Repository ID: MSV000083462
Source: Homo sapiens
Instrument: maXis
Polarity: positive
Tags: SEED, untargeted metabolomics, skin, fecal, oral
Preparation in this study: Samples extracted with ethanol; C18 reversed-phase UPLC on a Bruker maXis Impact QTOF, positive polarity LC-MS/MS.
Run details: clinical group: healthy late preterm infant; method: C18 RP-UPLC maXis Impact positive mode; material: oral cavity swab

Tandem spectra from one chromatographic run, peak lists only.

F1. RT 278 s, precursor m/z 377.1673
105.036 22
145.072 9
160.993 9
173.050 4
179.004 24
191.061 9
197.015 40
197.086 22
198.018 3
206.090 12
209.071 12
215.025 64
216.029 5
233.036 4
255.057 5
258.105 100
259.108 5
277.078 12
295.089 53
296.092 7
313.100 25
314.104 4

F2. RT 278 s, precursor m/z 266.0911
91.056 6
95.051 8
105.035 58
106.039 6
126.984 9
132.976 8
134.991 9
136.972 8
137.003 8
148.992 14
150.986 100
151.988 6
168.996 45
191.020 10
194.977 18
207.037 7
209.028 40
210.033 10
212.988 37
231.000 13
235.007 6
253.020 26

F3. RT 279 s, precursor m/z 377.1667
105.035 23
145.071 10
154.078 4
160.993 11
179.004 25
191.060 11
197.014 48
197.085 23
206.090 12
207.054 4
209.071 11
215.025 75
216.029 4
233.035 5
255.056 5
258.105 100
259.107 4
277.078 9
295.089 51
296.093 7
313.100 32
314.101 3

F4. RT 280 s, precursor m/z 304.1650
83.089 12
105.035 43
131.003 8
160.993 27
179.003 36
191.062 15
197.015 77
209.072 10
213.080 10
215.025 100
217.075 9
225.080 9
229.076 10
231.093 22
247.087 31
251.099 16
253.112 8
261.104 12
269.111 50
271.124 17
287.120 54
295.087 18

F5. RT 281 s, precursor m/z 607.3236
247.089 5
251.098 2
261.112 7
262.116 3
269.110 5
277.218 2
287.119 9
288.124 2
295.231 2
351.186 8
365.142 9
366.144 11
367.145 3
367.210 3
369.200 40
370.202 8
387.210 100
388.213 21
389.213 3
605.304 2
605.365 1
607.323 7

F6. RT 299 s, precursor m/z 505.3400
125.098 5
149.061 3
163.111 2
181.124 5
189.115 2
191.107 4
209.121 3
227.129 12
233.081 4
245.139 6
247.090 3
261.112 6
265.139 3
267.155 4
283.157 3
285.068 3
285.102 3
301.164 3
453.250 3
471.261 4
503.302 15
505.338 100

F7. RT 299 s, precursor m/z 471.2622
97.104 7
107.086 8
111.044 6
125.061 5
125.097 14
135.080 6
149.095 5
153.129 9
163.111 8
167.106 6
171.104 7
181.123 22
189.116 9
191.107 11
209.119 9
227.128 15
233.080 24
259.096 6
261.111 100
262.112 15
285.102 10
471.261 14

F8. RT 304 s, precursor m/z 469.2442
107.088 6
109.067 6
111.082 6
125.096 9
149.061 10
149.099 7
163.114 8
165.090 5
197.015 7
211.095 9
215.024 6
225.114 8
233.080 24
245.141 6
261.111 100
262.113 8
281.139 6
283.116 6
387.205 5
466.258 11
467.260 17
469.244 47

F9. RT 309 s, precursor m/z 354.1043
105.033 47
119.086 22
121.030 23
123.078 28
127.076 20
133.104 35
145.065 21
145.101 30
149.061 62
153.092 26
193.105 24
197.013 78
215.021 82
247.132 47
265.145 39
291.161 27
335.192 30
351.217 55
352.219 96
354.104 100

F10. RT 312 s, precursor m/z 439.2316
95.049 7
105.036 14
109.101 10
125.096 9
133.102 8
149.060 20
149.099 8
161.097 7
163.077 10
183.137 7
184.075 11
197.015 8
209.114 7
215.026 7
233.076 12
245.070 7
247.082 7
263.085 7
321.170 7
436.278 56
437.276 35
439.232 100

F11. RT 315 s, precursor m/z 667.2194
227.144 8
287.163 5
335.185 11
335.220 14
336.188 3
336.224 3
337.105 100
337.197 3
338.110 16
351.186 3
351.213 3
353.100 82
353.228 3
354.105 18
355.105 2
369.195 3
429.189 3
489.216 6
549.237 9
609.255 21
610.258 8
665.370 4

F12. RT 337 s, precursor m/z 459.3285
95.086 2
135.080 2
145.017 2
149.058 2
201.093 2
215.022 2
233.078 2
245.139 2
247.086 2
259.171 2
261.104 2
263.074 2
267.062 2
277.215 2
353.200 2
371.215 2
457.219 2
457.261 4
457.308 11
459.330 100

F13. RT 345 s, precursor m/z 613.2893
133.087 7
149.060 7
227.125 31
228.132 6
245.069 11
245.140 7
263.078 19
285.099 11
301.093 21
319.104 7
337.100 6
387.170 10
387.236 6
425.184 100
426.186 27
443.188 12
453.178 41
454.181 8
455.190 6
471.188 18
611.338 20
613.291 92

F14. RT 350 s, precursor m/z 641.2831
189.112 4
213.112 3
227.061 3
227.126 46
228.127 5
245.068 10
263.079 24
285.097 3
295.226 3
301.095 11
319.103 4
337.106 4
397.151 5
415.161 10
416.165 3
453.179 77
454.181 21
455.179 4
471.187 33
472.189 10
639.338 4
641.282 100

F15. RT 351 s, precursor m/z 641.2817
149.059 4
189.111 8
213.111 4
227.055 4
227.126 60
228.128 9
241.143 5
245.068 8
263.079 30
295.225 7
301.088 4
319.101 4
335.217 8
337.098 5
415.163 12
453.177 79
454.182 20
471.188 41
472.192 8
638.341 4
639.336 9
641.283 100

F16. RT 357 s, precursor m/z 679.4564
211.093 1
227.126 2
333.199 2
335.215 6
337.102 29
337.230 2
338.106 6
351.160 1
363.116 3
365.133 63
365.194 2
365.226 4
366.137 17
367.140 2
367.207 20
368.208 4
369.197 1
676.430 1
677.307 1
677.377 4
677.441 8
679.457 100

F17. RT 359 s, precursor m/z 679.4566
105.033 2
149.057 6
243.095 2
283.022 4
334.093 3
337.102 67
338.105 15
339.108 2
363.116 4
363.209 3
365.133 100
365.189 7
365.225 9
366.137 25
366.234 3
367.152 4
367.208 13
368.206 3
385.161 3
635.196 3
677.439 7
679.455 53

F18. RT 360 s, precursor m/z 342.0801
77.040 3
95.049 5
105.033 100
106.037 8
148.988 2
149.059 64
150.061 6
150.983 19
163.074 13
168.993 9
176.999 4
194.972 4
195.009 12
204.968 2
212.983 16
220.988 5
230.993 5
238.997 19
240.001 2
265.010 6
283.024 18
284.026 3

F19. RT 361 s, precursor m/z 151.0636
77.040 26
78.043 3
95.049 31
96.053 4
105.035 100
106.038 15
149.059 17

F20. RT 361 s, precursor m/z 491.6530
105.033 39
106.036 3
149.058 62
150.062 7
160.990 2
179.000 4
184.072 4
197.010 7
215.021 10
267.051 6
273.075 3
285.062 8
334.094 100
335.097 12
336.092 2
345.062 4
371.078 13
372.081 3
389.088 9
475.104 30
476.107 8
477.109 2

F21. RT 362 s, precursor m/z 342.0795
77.039 3
95.050 7
105.033 100
106.036 8
149.058 61
150.062 5
150.983 20
151.987 2
163.074 12
168.993 8
176.999 5
194.971 4
195.008 10
212.983 14
213.984 2
220.987 5
230.991 5
238.997 20
240.000 2
257.009 4
265.011 6
283.023 22

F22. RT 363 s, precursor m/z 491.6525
105.033 41
106.037 4
149.058 60
150.062 6
160.990 2
179.000 4
197.010 7
215.021 10
267.051 6
273.076 3
285.062 8
334.094 100
335.097 12
336.092 2
345.063 3
371.077 13
372.081 3
389.088 9
390.091 2
475.103 29
476.107 8
477.108 2

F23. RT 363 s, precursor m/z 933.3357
451.034 2
469.044 8
470.048 2
619.221 100
620.225 36
621.223 11
622.224 2
623.214 1
637.232 10
638.235 4
639.234 1
660.248 1

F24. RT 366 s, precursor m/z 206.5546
77.039 15
95.049 23
105.034 100
106.038 9
117.002 6
150.982 11
160.989 25
168.992 7
178.999 42
197.009 79
198.017 5
199.012 4

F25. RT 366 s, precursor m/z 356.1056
95.050 2
105.033 47
106.036 3
119.048 8
121.099 2
135.118 2
149.058 100
150.062 4
153.088 2
163.025 2
163.073 2
178.998 2
197.011 8
207.135 2
209.153 2
215.021 13
233.031 1
267.051 4
285.063 3
291.228 2
311.078 6
319.222 3

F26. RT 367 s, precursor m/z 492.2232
105.033 46
106.036 3
149.058 61
150.061 6
178.998 3
184.071 3
197.010 7
215.021 11
267.051 8
285.061 9
326.163 3
334.093 100
335.097 10
335.168 2
336.091 3
345.060 4
355.214 3
371.077 13
373.222 4
389.087 11
475.102 26
476.105 6

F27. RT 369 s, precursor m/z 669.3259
231.087 3
247.082 4
261.098 3
337.103 6
338.105 4
353.074 4
353.198 10
354.202 3
355.211 10
356.217 3
369.191 3
371.206 34
372.212 7
373.222 100
374.227 21
375.226 4
389.218 9
390.219 3
391.231 28
392.237 6
667.306 6
669.322 15

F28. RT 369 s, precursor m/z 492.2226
105.033 50
106.036 4
149.058 65
150.061 7
179.000 4
184.070 4
197.009 8
215.021 10
267.050 7
271.107 2
285.061 11
334.093 100
335.096 11
336.090 3
345.059 5
371.076 16
372.079 2
373.224 2
389.088 14
475.102 32
476.108 8
489.279 3

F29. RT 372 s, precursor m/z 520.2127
86.096 2
99.044 1
105.033 5
124.998 4
149.058 44
150.061 5
184.071 100
185.074 5
193.084 4
337.122 2
337.271 2
517.312 1

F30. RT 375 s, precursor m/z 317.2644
81.070 3
83.086 1
93.070 1
95.049 1
95.085 3
97.101 1
105.033 39
106.036 3
107.085 1
109.100 2
119.085 1
123.117 1
133.099 2
135.116 1
141.125 1
147.114 1
149.058 100
150.061 10

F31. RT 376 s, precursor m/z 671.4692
149.057 3
163.072 5
233.067 4
261.097 3
337.100 7
338.103 4
353.196 3
355.210 22
356.213 5
357.205 3
370.188 2
371.204 10
372.209 3
373.222 100
374.225 21
375.227 4
389.212 2
391.232 39
392.236 7
669.322 18
669.453 5
671.469 8

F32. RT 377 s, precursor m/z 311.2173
81.070 2
95.049 4
95.084 2
105.033 41
105.069 2
109.064 2
109.100 4
122.983 2
135.113 2
140.991 2
141.125 2
149.058 100
149.094 3
151.109 2
178.999 2
179.142 2
181.120 3
215.019 3
247.202 7
275.193 2
293.207 10
294.212 2

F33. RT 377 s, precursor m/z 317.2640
81.070 2
83.085 2
95.048 1
95.084 2
105.033 38
106.037 4
109.100 1
121.100 1
141.126 2
149.058 100
150.061 11
151.064 2

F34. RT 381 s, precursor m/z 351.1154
81.071 3
105.032 7
119.048 4
119.083 3
149.058 5
151.111 5
197.014 4
207.105 3
215.021 6
277.002 4
311.184 4
329.197 5
349.196 4
351.115 100

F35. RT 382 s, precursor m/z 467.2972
99.043 100
100.047 9
105.035 4
105.066 2
109.065 2
119.082 2
121.061 2
121.101 3
125.096 3
133.081 3
133.100 3
149.057 4
201.163 2
233.151 4
249.129 5
261.105 3
261.172 2
273.185 18
277.210 3
334.095 2
465.181 16
465.275 6

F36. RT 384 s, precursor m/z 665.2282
247.081 1
335.214 2
337.100 75
337.230 1
338.104 15
339.106 2
351.115 100
351.210 1
352.119 21
353.122 3
353.195 2
371.205 6
389.218 1
663.351 1
663.418 5

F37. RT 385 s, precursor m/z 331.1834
91.054 1
95.046 2
105.033 31
106.036 3
109.104 1
119.048 13
120.052 2
149.057 100
150.060 12
163.072 16
215.021 3
329.200 1
331.186 2

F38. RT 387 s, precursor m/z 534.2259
105.033 8
113.058 3
149.057 100
150.061 11
193.082 11
194.087 1
278.077 1
347.106 2
351.139 3
531.359 2
532.361 1

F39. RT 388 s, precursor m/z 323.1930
105.032 1
109.003 13
136.998 100
138.001 4
155.008 13
211.069 3

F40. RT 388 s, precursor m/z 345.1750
77.041 3
81.071 3
105.032 77
106.036 8
109.101 3
147.112 3
163.073 72
164.075 5
176.991 4
215.042 10
233.051 20
289.112 53
290.112 6
345.175 100

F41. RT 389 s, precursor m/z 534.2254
105.033 9
113.058 3
149.057 100
150.060 10
193.083 8
194.087 1
347.105 2
351.141 3
417.149 1
531.357 4
532.358 2

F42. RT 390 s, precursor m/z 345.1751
105.032 100
106.035 11
123.114 3
135.115 4
149.059 6
163.073 99
164.077 13
197.008 3
215.042 6
233.052 14
289.112 47
290.117 4
345.176 63

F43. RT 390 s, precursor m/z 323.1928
98.981 1
109.004 12
136.997 100
138.001 2
138.976 2
155.008 13
156.987 2
195.078 1
197.009 1
211.070 3
215.017 2
223.072 1

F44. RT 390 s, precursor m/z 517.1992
105.033 14
106.036 2
113.057 5
125.057 2
149.057 100
150.062 14
163.072 2
165.124 2
184.071 3
189.112 3
193.082 5
213.105 2
233.074 7
261.111 2
311.177 2
351.132 2
357.228 2
459.240 3
514.347 3
515.202 2
515.284 6
515.331 6

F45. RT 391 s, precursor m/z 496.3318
86.096 4
104.105 21
105.032 1
105.107 2
124.999 7
125.093 1
149.057 2
163.014 1
184.026 1
184.070 100
185.072 6
186.074 1
258.107 3
261.106 2
313.269 5
478.322 3
493.307 1
496.332 19

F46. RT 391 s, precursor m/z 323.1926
98.983 56
105.035 3
109.003 15
110.983 29
116.991 6
121.096 4
136.998 100
138.001 5
138.977 64
139.004 3
149.057 3
155.007 16
156.987 84
157.991 3
167.081 3
195.075 6
197.011 4
211.068 6
213.047 6
215.020 9
223.069 5
321.167 3

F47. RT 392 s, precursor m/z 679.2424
149.057 1
163.071 1
227.122 2
337.099 58
337.227 1
338.102 13
347.152 1
363.210 1
363.241 1
365.012 1
365.130 100
366.134 23
367.135 3
385.186 1
676.374 1
677.360 2
677.428 5

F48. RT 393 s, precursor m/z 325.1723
95.083 6
98.984 38
105.029 4
105.068 3
110.983 18
121.098 3
136.996 29
138.976 59
147.115 5
149.056 5
155.007 6
156.987 100
157.097 3
195.076 3
197.006 5
213.046 9
215.017 5

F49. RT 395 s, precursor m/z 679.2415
335.185 1
335.215 2
337.099 100
337.195 1
337.228 3
338.102 20
339.104 3
365.130 68
366.132 16
367.137 2

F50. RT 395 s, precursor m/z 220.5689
77.040 10
95.048 20
105.033 70
106.042 3
117.000 3
150.982 26
160.988 18
168.992 13
178.998 36
197.008 75
198.009 3
209.022 3
212.982 3
215.018 100
216.021 3

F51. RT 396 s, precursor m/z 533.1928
105.032 98
106.035 8
160.989 2
163.072 71
164.076 8
178.998 5
197.009 8
215.018 13
313.089 2
341.066 2
359.076 5
362.122 76
363.125 9
364.118 2
381.096 2
399.104 9
503.130 100
504.133 29
505.135 6
521.139 12
522.143 3
531.353 5

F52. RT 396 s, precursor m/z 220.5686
77.040 8
95.047 19
105.033 94
106.034 4
117.000 6
126.982 4
132.972 5
150.981 33
160.988 17
161.995 4
168.989 14
178.997 42
197.008 80
198.013 4
201.001 5
209.021 4
215.018 100
216.026 6

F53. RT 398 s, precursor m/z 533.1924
105.032 100
106.035 9
149.056 3
163.072 77
164.075 9
178.999 3
197.008 8
215.018 14
255.049 3
341.063 3
359.074 5
362.122 68
363.124 9
399.104 10
400.108 3
503.130 93
504.132 26
505.135 6
507.124 2
521.141 10
522.142 5
531.355 14

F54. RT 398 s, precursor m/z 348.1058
105.033 100
106.034 7
149.057 31
160.987 8
163.072 15
164.076 7
165.078 6
178.997 14
185.044 4
197.007 24
215.018 38
219.010 5
282.270 7
345.062 4

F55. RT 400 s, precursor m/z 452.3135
89.059 19
101.095 7
105.032 6
107.069 9
111.042 14
127.075 4
145.119 27
155.067 100
156.071 11
157.083 28
163.129 51
173.077 15
217.102 21
255.153 13
261.128 8
273.164 3
295.068 5
313.160 5
317.190 29
318.191 5
449.245 4
450.250 4

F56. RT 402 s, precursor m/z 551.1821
105.032 12
149.057 100
150.061 9
151.062 1
163.072 1
193.082 7

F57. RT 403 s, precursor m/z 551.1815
105.032 13
149.057 100
150.061 10
163.072 2
193.082 6
548.366 2

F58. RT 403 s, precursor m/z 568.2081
86.096 1
105.033 10
106.035 1
149.057 100
150.060 11
163.070 2
193.081 9
199.177 2
227.170 4
233.073 2
340.256 3
362.122 1
381.086 1
385.127 1
451.128 1
565.295 2

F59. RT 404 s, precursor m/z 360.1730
77.039 1
95.048 2
105.032 95
106.036 7
160.988 2
163.072 100
164.075 10
178.998 4
197.008 7
215.018 10

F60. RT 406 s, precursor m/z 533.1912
105.032 91
106.035 8
149.056 7
163.072 100
164.075 11
178.997 5
197.008 9
209.060 4
215.018 14
240.086 4
301.103 29
313.090 4
362.121 76
363.123 9
381.093 14
399.104 50
400.107 11
503.128 81
504.132 25
505.133 5
521.138 28
522.142 10

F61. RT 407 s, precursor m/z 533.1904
105.032 90
106.035 7
149.057 10
163.072 100
164.075 11
178.997 4
197.008 9
215.017 12
240.087 3
301.103 27
319.042 5
362.120 65
363.123 8
381.093 13
382.096 3
399.103 49
400.107 11
503.128 78
504.131 24
505.133 5
521.137 24
522.141 7

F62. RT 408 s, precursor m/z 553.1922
105.032 5
106.048 7
107.047 1
125.093 1
135.114 1
149.057 11
150.058 1
163.070 6
171.098 1
193.078 1
227.123 1
233.073 1
293.203 1
333.086 24
334.089 4
370.284 1
388.296 4
389.297 1
431.157 13
432.163 4
551.345 1
553.193 100

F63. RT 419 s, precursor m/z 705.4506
89.062 48
102.070 14
121.067 28
124.083 19
133.088 85
144.080 27
146.097 11
147.083 14
165.094 18
166.094 19
177.115 44
221.142 12
247.210 55
291.237 40
365.143 47
407.212 16
451.238 18
495.264 12
702.427 100
702.930 69
703.434 38
703.932 12
